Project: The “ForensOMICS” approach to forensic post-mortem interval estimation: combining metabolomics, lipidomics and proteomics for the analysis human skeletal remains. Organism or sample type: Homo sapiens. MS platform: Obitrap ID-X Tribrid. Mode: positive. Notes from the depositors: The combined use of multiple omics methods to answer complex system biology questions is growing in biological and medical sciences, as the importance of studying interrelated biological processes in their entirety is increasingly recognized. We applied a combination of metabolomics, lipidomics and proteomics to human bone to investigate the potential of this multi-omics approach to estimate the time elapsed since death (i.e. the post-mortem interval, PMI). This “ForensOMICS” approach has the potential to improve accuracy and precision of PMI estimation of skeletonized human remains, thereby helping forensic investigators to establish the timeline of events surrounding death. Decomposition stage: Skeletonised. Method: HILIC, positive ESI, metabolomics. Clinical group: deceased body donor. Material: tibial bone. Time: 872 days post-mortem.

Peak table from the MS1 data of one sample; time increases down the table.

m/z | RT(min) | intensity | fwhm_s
326.2110 | 2.64 | 4.5e5 | 2
336.2527 | 2.64 | 4.3e5 | 7
463.3536 | 2.64 | 4.1e5 | 3
569.3138 | 2.64 | 4.1e5 | 3
642.4924 | 2.64 | 3.6e5 | 6
354.2637 | 2.64 | 3.5e5 | 3
473.3373 | 2.64 | 3.4e5 | 2
478.3526 | 2.64 | 3.3e5 | 3
617.4519 | 2.64 | 3.2e5 | 4
379.2486 | 2.64 | 3.1e5 | 8
256.1751 | 2.64 | 3.0e5 | 2
337.2481 | 2.64 | 3.0e5 | 3
490.3516 | 2.64 | 2.7e5 | 6
576.4247 | 2.64 | 2.7e5 | 4
635.4623 | 2.64 | 2.6e5 | 4
704.5096 | 2.64 | 2.5e5 | 5
418.2952 | 2.64 | 2.4e5 | 4
441.3686 | 2.64 | 2.3e5 | 2
567.4360 | 2.64 | 2.2e5 | 3
448.3061 | 2.64 | 2.1e5 | 10
493.3636 | 2.64 | 2.1e5 | 2
519.3789 | 2.64 | 2.0e5 | 4
317.2582 | 2.64 | 2.0e5 | 2
310.2006 | 2.64 | 1.8e5 | 6
395.3268 | 2.64 | 1.8e5 | 3
562.4096 | 2.64 | 1.8e5 | 5
304.2270 | 2.64 | 1.8e5 | 3
451.3529 | 2.64 | 1.5e5 | 3
636.4443 | 2.64 | 1.4e5 | 6
187.1438 | 2.64 | 1.3e5 | 3
518.3471 | 2.64 | 1.2e5 | 4
464.3365 | 2.65 | 5.9e5 | 5
378.2640 | 2.65 | 5.3e5 | 6
307.2376 | 2.65 | 5.1e5 | 3
290.2110 | 2.65 | 4.7e5 | 3
646.5245 | 2.65 | 4.2e5 | 2
620.4504 | 2.65 | 3.9e5 | 8
621.4822 | 2.65 | 3.3e5 | 6
251.1307 | 2.65 | 3.2e5 | 3
550.4120 | 2.65 | 2.7e5 | 6
423.3216 | 2.65 | 2.1e5 | 6
296.1852 | 2.65 | 2.0e5 | 8
322.2369 | 2.65 | 2.0e5 | 6
828.5145 | 2.65 | 2.0e5 | 5
295.2092 | 2.65 | 1.4e5 | 6
366.2637 | 2.65 | 1.2e5 | 9
401.2620 | 2.66 | 5.4e5 | 3
146.0598 | 2.66 | 4.5e5 | 3
326.2684 | 2.66 | 3.5e5 | 4
268.1537 | 2.66 | 3.3e5 | 4
548.3933 | 2.66 | 2.9e5 | 7
416.3370 | 2.66 | 2.8e5 | 4
173.4605 | 2.66 | 2.7e5 | 10
392.7488 | 2.66 | 2.6e5 | 3
323.2688 | 2.66 | 2.5e5 | 4
483.3784 | 2.66 | 2.3e5 | 4
115.0863 | 2.66 | 2.1e5 | 3
534.3782 | 2.66 | 1.7e5 | 6
460.3251 | 2.66 | 1.7e5 | 4
370.7358 | 2.66 | 1.7e5 | 3
311.1461 | 2.66 | 1.3e5 | 6
234.1331 | 2.66 | 1.2e5 | 4
457.3055 | 2.66 | 9.0e4 | 5
384.3109 | 2.67 | 2.3e5 | 10
415.3246 | 2.67 | 1.4e5 | 9
525.3894 | 2.67 | 1.1e5 | 4
495.3787 | 2.67 | 1.1e5 | 5
509.3932 | 2.67 | 9.7e4 | 2
820.0104 | 2.67 | 7.7e4 | 4
423.2749 | 2.68 | 4.6e5 | 4
784.4883 | 2.68 | 3.4e5 | 5
379.2677 | 2.68 | 1.8e5 | 7
459.3215 | 2.69 | 6.0e5 | 4
339.2639 | 2.69 | 5.9e5 | 5
494.8111 | 2.69 | 5.5e5 | 10
409.3059 | 2.69 | 4.4e5 | 6
370.2953 | 2.69 | 4.4e5 | 5
423.7763 | 2.69 | 4.4e5 | 3
238.1432 | 2.69 | 4.0e5 | 3
360.2199 | 2.69 | 3.9e5 | 3
755.5292 | 2.69 | 2.4e5 | 6
480.3314 | 2.69 | 2.4e5 | 5
404.2792 | 2.69 | 2.3e5 | 7
621.4529 | 2.69 | 2.2e5 | 6
445.3056 | 2.69 | 2.1e5 | 8
430.3157 | 2.69 | 2.1e5 | 7
648.3791 | 2.69 | 2.0e5 | 3
506.3459 | 2.69 | 2.0e5 | 4
338.2684 | 2.69 | 1.9e5 | 6
872.5396 | 2.69 | 1.9e5 | 5
496.3616 | 2.69 | 1.7e5 | 3
327.0075 | 2.69 | 1.7e5 | 84
236.1640 | 2.69 | 1.5e5 | 5
250.1433 | 2.69 | 1.5e5 | 6
641.4799 | 2.69 | 1.4e5 | 4
568.3986 | 2.69 | 1.3e5 | 4
458.3475 | 2.69 | 1.3e5 | 5
370.2589 | 2.69 | 1.3e5 | 5
452.3369 | 2.69 | 1.2e5 | 4
323.2040 | 2.69 | 1.1e5 | 6
